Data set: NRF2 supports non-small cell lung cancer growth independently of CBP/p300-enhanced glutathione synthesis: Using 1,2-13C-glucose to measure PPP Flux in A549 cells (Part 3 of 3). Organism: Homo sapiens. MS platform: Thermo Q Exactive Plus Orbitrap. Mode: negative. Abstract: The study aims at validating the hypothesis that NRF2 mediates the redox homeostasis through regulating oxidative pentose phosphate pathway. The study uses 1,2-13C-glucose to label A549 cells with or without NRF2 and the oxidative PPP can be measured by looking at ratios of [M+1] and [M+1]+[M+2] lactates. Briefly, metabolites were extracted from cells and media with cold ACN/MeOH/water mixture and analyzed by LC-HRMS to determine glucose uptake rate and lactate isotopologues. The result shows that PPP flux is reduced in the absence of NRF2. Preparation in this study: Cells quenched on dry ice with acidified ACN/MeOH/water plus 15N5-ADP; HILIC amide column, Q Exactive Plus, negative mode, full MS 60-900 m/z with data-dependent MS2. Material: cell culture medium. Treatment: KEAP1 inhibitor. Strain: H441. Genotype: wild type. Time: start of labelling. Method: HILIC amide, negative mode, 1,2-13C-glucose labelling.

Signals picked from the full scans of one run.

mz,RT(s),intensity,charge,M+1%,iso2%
113.034,11,1.0e5,-,-,-
63.991,11,1.0e5,-,-,-
301.051,11,7.9e4,-,-,-
136.039,11,7.5e4,-,-,-
299.006,11,7.4e4,-,-,-
283.272,11,7.3e4,-,-,-
86.023,11,2.7e5,-,-,-
85.028,11,2.4e5,-,-,-
197.092,11,1.0e5,-,-,-
101.023,11,1.5e5,-,-,-
298.060,11,1.0e5,-,-,-
140.034,11,7.2e4,-,-,-
169.876,12,2.9e5,-,-,-
124.039,12,8.7e4,-,-,-
165.066,12,7.0e4,-,-,-
119.016,12,1.1e6,-,-,-
73.028,12,9.4e5,1,5,-
85.003,12,4.8e5,-,-,-
180.041,12,8.5e4,-,-,-
248.944,12,8.1e4,-,-,-
143.020,12,7.8e4,-,-,-
112.003,12,7.2e4,-,-,-
122.974,12,6.9e4,-,-,-
87.044,12,9.1e5,1,7,-
115.002,12,2.0e5,-,-,-
60.019,12,2.0e5,-,-,-
82.040,12,1.3e5,-,-,-
61.985,12,1.1e5,-,-,-
60.014,12,9.8e4,-,-,-
180.037,12,8.7e4,-,-,-
266.078,12,7.6e4,-,-,-
220.995,12,7.0e4,-,-,-
101.059,13,9.6e5,-,-,-
137.034,13,1.0e5,-,-,-
100.039,13,9.4e4,-,-,-
248.846,13,4.9e5,-,-,-
156.997,13,2.2e5,-,-,-
89.023,13,1.2e5,-,-,-
248.998,13,1.1e5,-,-,-
125.899,13,9.1e4,-,-,-
